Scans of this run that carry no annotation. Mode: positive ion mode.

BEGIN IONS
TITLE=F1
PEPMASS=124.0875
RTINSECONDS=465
123.094 40
124.089 100
END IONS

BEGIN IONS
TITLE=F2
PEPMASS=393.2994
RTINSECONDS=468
110.107 13
120.894 2
146.115 2
189.095 16
247.088 7
259.216 9
386.900 13
393.302 100
END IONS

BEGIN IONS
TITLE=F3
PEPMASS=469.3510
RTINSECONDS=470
311.245 5
311.288 6
316.691 7
345.959 4
347.114 4
371.209 7
417.312 6
422.863 6
426.207 6
431.861 6
444.994 4
448.842 5
467.343 10
469.346 100
END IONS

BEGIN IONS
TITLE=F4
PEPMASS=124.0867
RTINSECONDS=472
123.092 17
123.979 15
124.087 100
END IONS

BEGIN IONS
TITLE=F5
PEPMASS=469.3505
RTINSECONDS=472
148.932 14
189.132 15
233.157 24
241.142 23
252.964 15
313.210 18
325.246 19
384.866 15
403.243 10
407.794 13
430.823 16
467.324 11
467.356 22
469.347 100
END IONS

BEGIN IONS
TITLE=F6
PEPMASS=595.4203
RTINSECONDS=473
101.072 7
133.091 5
177.115 7
297.283 6
310.281 5
310.310 4
311.296 16
342.194 4
388.343 6
402.209 6
511.782 5
579.470 5
592.365 5
595.418 100
END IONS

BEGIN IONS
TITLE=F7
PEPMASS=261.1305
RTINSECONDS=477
83.111 1
188.091 11
220.913 10
238.913 11
261.127 100
END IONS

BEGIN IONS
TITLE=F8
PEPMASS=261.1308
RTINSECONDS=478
148.958 8
165.160 8
171.968 8
172.038 1
184.884 10
201.170 1
213.080 9
231.979 4
261.130 100
END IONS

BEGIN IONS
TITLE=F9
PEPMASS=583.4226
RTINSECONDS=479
309.156 5
324.863 4
364.822 6
415.224 4
432.813 2
498.829 4
512.750 5
513.755 4
538.800 4
541.111 1
565.472 5
580.353 4
581.346 10
583.418 100
END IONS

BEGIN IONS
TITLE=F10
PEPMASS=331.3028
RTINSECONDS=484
96.017 22
131.085 19
184.916 13
190.974 15
236.876 10
249.180 12
288.899 15
303.188 14
313.295 34
331.299 100
END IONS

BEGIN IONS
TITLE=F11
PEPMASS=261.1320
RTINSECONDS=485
230.879 12
238.909 7
240.182 3
261.131 100
END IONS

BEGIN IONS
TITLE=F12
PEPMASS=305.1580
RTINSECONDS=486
273.300 3
280.912 3
305.160 100
END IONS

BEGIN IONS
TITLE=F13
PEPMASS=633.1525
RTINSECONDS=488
240.916 4
269.004 3
311.290 2
333.175 3
405.306 2
498.788 2
508.867 1
598.188 2
615.115 2
616.739 3
618.730 2
626.402 3
631.429 7
633.150 100
END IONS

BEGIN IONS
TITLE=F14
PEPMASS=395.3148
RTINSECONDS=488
197.091 8
317.892 12
319.683 20
329.218 12
329.250 8
353.288 14
369.189 13
379.812 9
393.219 11
393.304 7
395.310 100
END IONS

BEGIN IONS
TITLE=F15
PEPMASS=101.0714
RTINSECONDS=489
101.034 15
101.072 100
END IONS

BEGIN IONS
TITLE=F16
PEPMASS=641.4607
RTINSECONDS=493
178.904 3
281.085 2
316.932 2
331.171 3
369.221 3
410.790 2
428.260 2
463.250 4
508.393 3
539.323 2
614.769 2
620.731 2
626.499 2
641.460 100
END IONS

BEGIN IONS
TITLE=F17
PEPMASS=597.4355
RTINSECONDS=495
226.956 4
300.889 4
416.173 1
447.834 5
465.209 5
466.734 3
483.760 3
537.366 2
578.739 6
594.405 4
597.430 100
END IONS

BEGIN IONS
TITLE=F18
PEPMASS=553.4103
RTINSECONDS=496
201.110 13
203.185 11
213.975 15
241.954 8
334.276 10
398.837 7
446.782 11
517.763 8
527.988 31
529.484 12
536.288 8
536.758 21
551.420 13
553.405 100
END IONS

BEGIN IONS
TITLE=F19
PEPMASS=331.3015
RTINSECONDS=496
103.058 57
113.029 76
115.062 96
117.071 74
119.083 68
145.101 41
162.903 57
179.179 83
241.900 78
269.114 63
276.846 53
276.885 80
311.861 48
329.191 100
END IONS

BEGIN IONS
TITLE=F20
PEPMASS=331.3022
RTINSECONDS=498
242.084 65
258.886 98
267.855 80
284.817 76
313.288 80
314.293 71
315.303 100
329.191 97
END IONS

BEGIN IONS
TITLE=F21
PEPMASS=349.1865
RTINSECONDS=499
217.036 4
326.883 12
330.863 16
349.185 100
END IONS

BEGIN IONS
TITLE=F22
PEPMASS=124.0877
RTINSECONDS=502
97.079 3
124.090 100
END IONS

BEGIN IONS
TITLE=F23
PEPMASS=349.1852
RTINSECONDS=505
196.972 19
277.836 34
287.225 19
313.840 23
332.824 27
349.181 100
END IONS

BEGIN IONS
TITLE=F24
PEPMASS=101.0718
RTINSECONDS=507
100.111 9
101.072 100
101.096 12
END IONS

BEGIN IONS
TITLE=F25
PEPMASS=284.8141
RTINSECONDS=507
129.935 8
151.069 8
233.898 31
240.917 100
283.277 21
END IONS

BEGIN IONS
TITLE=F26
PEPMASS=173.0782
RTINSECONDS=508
101.075 45
173.081 100
END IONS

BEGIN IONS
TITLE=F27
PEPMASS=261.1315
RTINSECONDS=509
125.089 8
203.079 8
242.256 12
250.894 8
261.131 100
END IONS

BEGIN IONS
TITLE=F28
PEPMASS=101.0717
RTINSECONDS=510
101.070 100
101.089 31
END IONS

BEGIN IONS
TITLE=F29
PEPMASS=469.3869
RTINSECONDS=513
207.958 41
227.216 55
236.777 11
239.232 34
270.241 100
284.811 30
288.226 32
303.819 19
316.864 51
361.770 15
406.758 14
420.657 11
440.795 50
467.399 10
END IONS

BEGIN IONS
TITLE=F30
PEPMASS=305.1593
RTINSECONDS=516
152.972 2
163.903 8
181.065 13
246.059 12
263.890 9
300.809 3
305.158 100
END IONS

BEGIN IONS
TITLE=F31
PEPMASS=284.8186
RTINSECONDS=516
215.892 85
216.925 97
220.867 99
229.121 100
240.920 89
END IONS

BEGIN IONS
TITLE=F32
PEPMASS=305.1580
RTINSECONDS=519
163.900 3
177.053 2
204.091 1
217.764 1
226.944 7
257.896 5
287.157 4
305.158 100
END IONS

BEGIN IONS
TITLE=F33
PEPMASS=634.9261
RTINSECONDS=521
117.094 6
161.137 11
372.117 6
505.335 8
513.013 5
544.292 8
546.836 5
580.785 5
620.702 7
627.482 5
631.970 9
632.467 16
633.174 5
634.926 100
END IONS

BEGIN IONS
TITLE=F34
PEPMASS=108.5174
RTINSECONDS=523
108.052 92
108.072 100
END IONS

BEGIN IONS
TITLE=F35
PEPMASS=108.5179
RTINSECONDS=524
107.965 73
108.078 100
END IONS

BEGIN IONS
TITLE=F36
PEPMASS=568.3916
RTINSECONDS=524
197.248 8
263.149 8
282.292 16
308.837 7
309.324 9
310.310 28
311.314 14
322.864 13
380.839 9
565.562 30
565.606 13
566.557 14
566.585 8
568.388 100
END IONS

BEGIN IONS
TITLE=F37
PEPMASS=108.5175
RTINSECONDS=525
97.008 100
99.531 93
END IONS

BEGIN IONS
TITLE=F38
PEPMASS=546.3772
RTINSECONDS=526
133.083 19
200.926 17
217.105 17
291.123 20
342.844 14
344.816 21
395.225 19
398.368 16
409.830 17
463.251 16
482.754 23
500.761 22
510.453 19
546.379 100
END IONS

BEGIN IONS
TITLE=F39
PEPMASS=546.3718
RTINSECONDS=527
89.059 14
107.965 5
163.112 6
196.098 8
240.921 5
329.197 5
395.226 15
408.952 6
434.850 6
482.757 9
502.767 5
525.307 6
544.406 8
546.373 100
END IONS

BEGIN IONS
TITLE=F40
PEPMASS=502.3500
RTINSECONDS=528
82.946 21
107.967 19
127.151 25
141.166 24
219.932 23
221.145 21
390.863 22
439.828 22
499.274 68
499.381 20
500.277 94
500.329 30
500.774 22
502.347 100
END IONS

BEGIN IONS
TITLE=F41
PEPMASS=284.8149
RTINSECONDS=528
75.947 15
102.067 76
133.089 83
192.872 56
215.879 26
218.942 67
240.750 40
240.918 100
269.332 14
END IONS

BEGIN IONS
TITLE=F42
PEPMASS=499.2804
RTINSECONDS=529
169.198 49
194.207 40
208.916 73
226.953 42
248.869 78
253.037 63
262.865 70
284.822 100
320.929 91
371.194 60
390.757 71
402.748 66
482.278 55
496.393 51
END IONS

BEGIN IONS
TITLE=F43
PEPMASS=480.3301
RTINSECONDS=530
184.896 65
222.924 56
253.040 53
253.066 100
302.853 52
309.113 73
338.859 100
421.225 71
436.875 65
442.776 92
460.770 61
460.830 64
477.276 55
477.423 76
END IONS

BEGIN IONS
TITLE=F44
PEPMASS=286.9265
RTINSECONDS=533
143.888 7
192.870 7
202.121 19
218.922 32
219.076 14
222.917 23
240.913 100
242.848 17
253.907 23
281.952 12
285.326 18
END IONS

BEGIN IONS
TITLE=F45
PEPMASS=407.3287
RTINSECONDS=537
136.905 3
137.130 16
212.052 10
226.053 10
326.916 3
339.114 12
342.785 10
345.813 7
358.839 11
362.830 14
389.872 21
405.262 12
405.330 12
407.326 100
END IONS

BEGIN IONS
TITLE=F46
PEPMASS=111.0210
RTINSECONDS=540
110.070 100
111.053 43
111.093 66
END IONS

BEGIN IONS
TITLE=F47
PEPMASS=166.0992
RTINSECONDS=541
124.065 22
124.092 16
140.105 24
148.093 14
166.100 100
END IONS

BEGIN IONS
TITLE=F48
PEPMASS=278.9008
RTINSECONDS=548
195.111 24
218.933 51
220.929 20
225.106 6
260.168 5
278.903 100
END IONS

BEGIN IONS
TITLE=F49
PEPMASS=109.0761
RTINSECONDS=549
93.055 22
109.077 100
END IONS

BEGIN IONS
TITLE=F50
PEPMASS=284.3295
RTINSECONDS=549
162.902 3
198.095 9
199.126 12
216.924 10
240.916 39
247.887 3
248.905 12
284.328 100
END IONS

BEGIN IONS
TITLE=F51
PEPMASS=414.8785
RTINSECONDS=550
80.947 71
190.901 49
223.906 54
278.910 87
295.221 57
300.894 38
302.881 45
320.852 54
338.854 67
359.844 79
395.262 55
398.826 45
413.259 32
413.326 100
END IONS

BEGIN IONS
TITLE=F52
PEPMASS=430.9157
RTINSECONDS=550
226.952 40
294.940 18
295.944 25
300.882 100
301.886 23
311.009 21
316.857 14
322.871 25
338.828 15
351.977 18
362.940 14
363.281 19
384.822 20
404.116 10
END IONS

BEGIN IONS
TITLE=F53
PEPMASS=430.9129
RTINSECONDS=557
80.948 27
90.976 23
158.970 22
226.950 100
249.893 7
278.907 26
294.941 21
340.868 25
347.010 23
362.818 31
428.323 27
429.027 32
429.221 33
429.342 19
END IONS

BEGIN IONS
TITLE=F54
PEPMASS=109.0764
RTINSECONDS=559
109.076 100
109.108 16
END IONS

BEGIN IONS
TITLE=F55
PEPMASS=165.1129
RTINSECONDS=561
148.086 100
149.610 22
END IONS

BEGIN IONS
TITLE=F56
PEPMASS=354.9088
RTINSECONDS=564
113.007 24
216.923 27
219.979 25
222.905 44
240.918 100
241.923 16
242.847 21
251.124 19
280.919 23
286.989 65
292.233 14
308.902 54
309.901 25
339.118 23
END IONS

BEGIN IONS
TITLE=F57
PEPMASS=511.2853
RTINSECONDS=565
90.980 13
142.939 100
160.943 10
251.149 11
263.862 13
303.146 10
322.871 12
360.856 11
400.842 10
440.789 15
441.162 11
451.295 11
463.790 9
484.907 11
END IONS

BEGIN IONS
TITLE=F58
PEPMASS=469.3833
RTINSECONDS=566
135.003 7
177.110 11
197.037 17
240.930 14
264.989 7
287.172 17
300.981 7
329.177 11
344.824 32
420.785 9
422.785 9
449.814 10
467.342 13
469.378 100
END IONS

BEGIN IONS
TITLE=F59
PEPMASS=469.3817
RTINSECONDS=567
287.174 32
292.870 22
298.981 29
333.971 34
400.974 22
422.793 60
467.348 12
467.403 36
469.375 100
END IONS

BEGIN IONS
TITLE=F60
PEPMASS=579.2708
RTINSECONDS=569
142.935 13
164.920 100
166.916 7
210.926 17
212.932 3
271.064 4
277.142 7
300.892 6
309.289 4
378.869 4
398.811 4
438.292 6
454.805 4
530.934 5
END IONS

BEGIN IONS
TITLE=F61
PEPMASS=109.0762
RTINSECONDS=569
109.076 100
109.379 4
END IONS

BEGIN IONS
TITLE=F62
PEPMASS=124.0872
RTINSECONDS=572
83.060 3
124.086 100
END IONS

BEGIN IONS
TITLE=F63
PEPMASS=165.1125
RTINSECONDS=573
118.085 41
124.090 100
149.112 65
END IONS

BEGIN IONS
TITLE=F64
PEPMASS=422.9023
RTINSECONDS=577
188.900 19
216.923 14
222.906 100
223.906 32
240.921 49
241.924 27
280.911 22
308.902 26
330.890 37
338.872 15
348.897 25
359.842 15
360.846 21
377.902 14
END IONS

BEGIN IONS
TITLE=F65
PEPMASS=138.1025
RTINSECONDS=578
137.072 14
137.107 100
138.105 54
END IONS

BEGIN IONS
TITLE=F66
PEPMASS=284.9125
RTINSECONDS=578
80.947 96
90.966 71
107.965 82
173.036 69
200.934 100
202.165 11
202.897 45
216.923 51
217.099 42
218.937 68
222.911 82
283.146 86
283.280 18
END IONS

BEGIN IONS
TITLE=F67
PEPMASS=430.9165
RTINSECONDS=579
158.962 26
203.071 8
226.953 100
294.941 22
295.945 5
300.909 8
322.869 13
368.873 3
428.099 8
429.295 9
END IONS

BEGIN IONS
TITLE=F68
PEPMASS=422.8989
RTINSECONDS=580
158.967 20
216.924 36
217.074 20
222.911 23
226.950 22
240.917 100
241.919 19
263.899 29
308.906 50
332.897 18
348.889 18
376.899 75
382.982 20
408.331 17
END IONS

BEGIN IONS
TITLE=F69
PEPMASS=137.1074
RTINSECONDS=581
110.072 20
122.078 19
131.100 5
137.105 100
END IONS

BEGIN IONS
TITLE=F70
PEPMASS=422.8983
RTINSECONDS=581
158.964 31
182.889 24
191.067 23
191.140 27
222.905 26
240.919 75
308.904 100
342.274 23
343.832 33
348.902 23
352.908 34
360.845 23
376.891 37
378.882 40
END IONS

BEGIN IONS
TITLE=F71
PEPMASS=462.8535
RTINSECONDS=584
90.977 63
158.967 100
226.955 44
227.956 12
294.944 12
295.944 34
296.864 29
301.877 39
326.879 26
326.938 69
368.883 18
416.813 20
424.181 21
461.338 20
END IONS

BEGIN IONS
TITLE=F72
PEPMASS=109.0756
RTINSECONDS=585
95.616 3
109.076 100
END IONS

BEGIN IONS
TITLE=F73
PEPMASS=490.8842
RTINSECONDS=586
161.028 20
222.907 17
240.921 100
285.140 21
294.935 16
308.909 15
330.884 18
342.838 15
372.131 15
378.852 14
382.831 16
398.831 25
420.893 16
489.322 20
END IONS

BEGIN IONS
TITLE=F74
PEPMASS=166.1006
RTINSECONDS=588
85.040 45
124.088 100
END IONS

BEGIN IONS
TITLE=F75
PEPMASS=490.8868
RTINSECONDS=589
218.919 18
222.908 100
226.951 38
255.013 18
308.906 27
338.866 18
349.177 16
376.888 31
382.840 16
400.844 14
416.893 23
421.232 16
444.884 17
489.346 15
END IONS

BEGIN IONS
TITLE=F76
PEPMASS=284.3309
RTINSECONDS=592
147.056 25
190.981 6
214.987 29
216.923 21
242.282 21
258.925 16
279.904 13
284.330 100
END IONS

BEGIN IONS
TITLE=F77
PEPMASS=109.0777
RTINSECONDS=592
108.081 27
108.519 36
109.076 100
END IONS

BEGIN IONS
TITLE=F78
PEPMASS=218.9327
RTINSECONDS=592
79.964 7
82.947 23
159.093 31
200.927 85
217.106 31
218.936 100
END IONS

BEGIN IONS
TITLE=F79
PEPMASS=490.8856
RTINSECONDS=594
155.035 30
222.908 70
240.918 100
242.918 32
301.875 19
308.906 92
330.890 53
376.885 19
377.907 20
382.840 22
400.838 27
416.901 21
428.837 36
444.880 25
END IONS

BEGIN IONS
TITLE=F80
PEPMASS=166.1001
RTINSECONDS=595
107.061 39
122.095 16
124.086 100
125.085 44
126.077 51
END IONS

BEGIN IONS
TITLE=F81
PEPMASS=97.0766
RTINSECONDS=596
97.032 3
97.076 100
END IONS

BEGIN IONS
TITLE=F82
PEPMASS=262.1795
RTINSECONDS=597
139.111 15
147.082 18
160.087 17
166.099 16
194.911 12
204.140 10
210.114 11
220.904 20
220.926 9
221.928 17
223.075 17
238.917 15
248.939 15
262.181 100
END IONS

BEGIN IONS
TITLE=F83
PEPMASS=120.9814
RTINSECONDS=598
84.960 100
102.971 60
120.981 51
END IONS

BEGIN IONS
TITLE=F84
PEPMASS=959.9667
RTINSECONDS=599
176.931 9
207.065 7
214.918 7
362.257 6
650.719 8
711.047 8
718.611 6
849.400 15
889.867 6
895.608 8
896.393 6
923.018 7
958.315 10
959.962 100
END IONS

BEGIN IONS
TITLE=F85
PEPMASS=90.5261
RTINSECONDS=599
79.018 40
88.024 100
88.103 4
END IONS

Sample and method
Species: Homo sapiens
Acquired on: maXis
Material: facial skin swab
Extract: ethanol-water 1:1
Method: C18 reverse phase, ESI positive, maXis
Clinical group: healthy
Dataset: Shiseido skin samples
MassIVE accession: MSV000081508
